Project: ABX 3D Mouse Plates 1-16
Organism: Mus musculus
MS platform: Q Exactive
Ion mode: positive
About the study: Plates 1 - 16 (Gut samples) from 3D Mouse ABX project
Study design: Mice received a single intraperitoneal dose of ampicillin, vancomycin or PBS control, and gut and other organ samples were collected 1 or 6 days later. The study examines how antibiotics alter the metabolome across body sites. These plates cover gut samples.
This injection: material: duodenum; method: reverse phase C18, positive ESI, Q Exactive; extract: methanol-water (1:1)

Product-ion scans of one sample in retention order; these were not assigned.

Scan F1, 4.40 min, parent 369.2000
S (above 25% of base peak): [229.075 269.107 351.187 333.174 247.085]
M (5-25%): [287.117 332.775 274.251 300.202 195.967 338.970 281.787 55.043 52.068]

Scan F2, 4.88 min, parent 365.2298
S (above 25% of base peak): [365.231 138.055 126.053 307.272]
M (5-25%): [262.214 240.234]
W (below 5%): [168.067 186.076 54.023]

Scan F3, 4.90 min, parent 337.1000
S (above 25% of base peak): [337.105 209.133 319.243]
M (5-25%): [227.143]
W (below 5%): [272.765 199.932 167.908 237.163]

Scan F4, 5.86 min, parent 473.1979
S (above 25% of base peak): [473.199 172.953 319.195 337.205 228.979 455.187 154.942 210.968]
M (5-25%): [190.963 136.931 399.161 246.989]
W (below 5%): [338.207 320.199 192.958 456.191 212.984 417.175]

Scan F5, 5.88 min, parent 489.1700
S (above 25% of base peak): [471.160 335.168 226.941 188.925 333.152]
M (5-25%): [415.132 244.951 353.178 331.134 329.112 371.691 120.992 80.018 137.941]
W (below 5%): [50.024]

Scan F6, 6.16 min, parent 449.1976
S (above 25% of base peak): [449.198 172.953 228.979 210.968 154.942]
M (5-25%): [190.963 136.931 431.186 393.172 246.989 313.204 192.957]
W (below 5%): [212.984 375.159 331.217]

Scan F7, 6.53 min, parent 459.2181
S (above 25% of base peak): [172.953 459.213 441.208 154.942]
M (5-25%): [190.963 210.968 136.932 146.982 228.980 417.240]
W (below 5%): [149.836 396.740 57.071 83.943]

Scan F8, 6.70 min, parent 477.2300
S (above 25% of base peak): [172.953 477.231 210.968 154.942]
M (5-25%): [190.963 228.980 246.988 256.746 265.909 55.067]

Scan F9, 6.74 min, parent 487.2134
S (above 25% of base peak): [186.968 473.199 337.205 319.195 204.979 224.984 168.958]
M (5-25%): [242.995 487.216 455.189 228.979 469.204 172.953 210.969 146.982 427.195 154.942]
W (below 5%): [320.197]

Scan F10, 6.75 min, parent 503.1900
S (above 25% of base peak): [335.167 240.957 503.186 202.940 461.266]
M (5-25%): [341.303 184.930 258.967 120.966 429.151 333.153 443.256 67.055 336.170 331.135]
W (below 5%): [83.086 353.178 195.004]

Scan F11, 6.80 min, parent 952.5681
S (above 25% of base peak): [461.264 504.306 443.254 341.306]
M (5-25%): [471.249 120.966 505.309]
W (below 5%): [134.982 195.004 176.992 164.008 504.194 780.046 129.103 801.582 542.746 624.159 69.075]

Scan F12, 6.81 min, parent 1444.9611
S (above 25% of base peak): [341.306 482.325 62.061]
M (5-25%): [464.314 155.011 310.309 342.307]

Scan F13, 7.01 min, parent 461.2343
S (above 25% of base peak): [461.235 172.952 154.942 190.963]
M (5-25%): [210.968 443.224 136.931 228.979]
W (below 5%): [191.020 198.971 203.864 159.872 81.013]

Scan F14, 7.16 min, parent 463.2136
S (above 25% of base peak): [186.968 204.979 242.995 449.198]
M (5-25%): [168.958 224.984 463.217 154.942 172.953 407.186 228.980]
W (below 5%): [210.969 272.336 292.088]

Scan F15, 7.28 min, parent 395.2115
S (above 25% of base peak): [377.201 84.960]
M (5-25%): [378.203 102.971]
W (below 5%): [271.081]

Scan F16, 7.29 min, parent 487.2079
S (above 25% of base peak): [367.194 186.968 473.197]
M (5-25%): [337.205 319.197 204.978 398.318 187.887 272.126 184.073 315.937 253.813 84.021 51.049]
W (below 5%): [54.043]

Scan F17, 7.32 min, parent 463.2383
S (above 25% of base peak): [343.195]
M (5-25%): [186.968 344.199 361.206]
W (below 5%): [343.153 204.979 168.958 56.965 242.996]

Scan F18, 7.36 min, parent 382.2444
S (above 25% of base peak): [331.262 174.814 179.144 86.000]

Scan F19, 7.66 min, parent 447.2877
S (above 25% of base peak): [183.042 155.011 98.984 186.968]
M (5-25%): [134.982 204.979 168.958]
W (below 5%): [433.203 313.274 57.070 172.953 184.075 81.070 57.034]

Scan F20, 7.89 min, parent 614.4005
S (above 25% of base peak): [334.159]
M (5-25%): [332.145 275.072 335.164 278.097 277.088 55.935 90.948 151.977 72.938 295.100 256.076]
W (below 5%): [71.930 255.068 215.037 183.983 238.065 289.088]

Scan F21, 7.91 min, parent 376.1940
S (above 25% of base peak): [335.167]
M (5-25%): [333.151 334.160 336.169 123.044 331.135]
W (below 5%): [330.164 238.065 353.178 237.058 329.122]

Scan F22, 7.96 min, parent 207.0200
S (above 25% of base peak): [115.964 133.975]
M (5-25%): [184.002 165.113 116.973 165.992]
W (below 5%): [124.087 156.991]

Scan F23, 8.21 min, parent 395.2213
S (above 25% of base peak): [331.178 189.006 174.990 173.011 349.189 177.006 116.972 158.995 313.167 145.016 187.027]
M (5-25%): [131.001 209.085 170.995 203.022 195.069 185.011 199.027]

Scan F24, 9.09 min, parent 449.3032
S (above 25% of base peak): [183.042 155.011 98.984]
W (below 5%): [113.206 230.501 141.413 215.420 111.542 131.279 59.709 56.426]

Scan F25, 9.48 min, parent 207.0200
S (above 25% of base peak): [115.964 133.975]
M (5-25%): [184.002 116.973 165.991]
W (below 5%): [165.114 156.991 148.087 124.087 166.098 113.964]

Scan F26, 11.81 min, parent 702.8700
S (above 25% of base peak): [184.074 226.952]
M (5-25%): [90.977 158.964 276.186 469.263 512.075]
W (below 5%): [75.890]

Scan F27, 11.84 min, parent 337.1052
S (above 25% of base peak): [337.105]
M (5-25%): [218.869 308.900 204.889 67.055]
W (below 5%): [232.077 75.063 190.904 134.820]
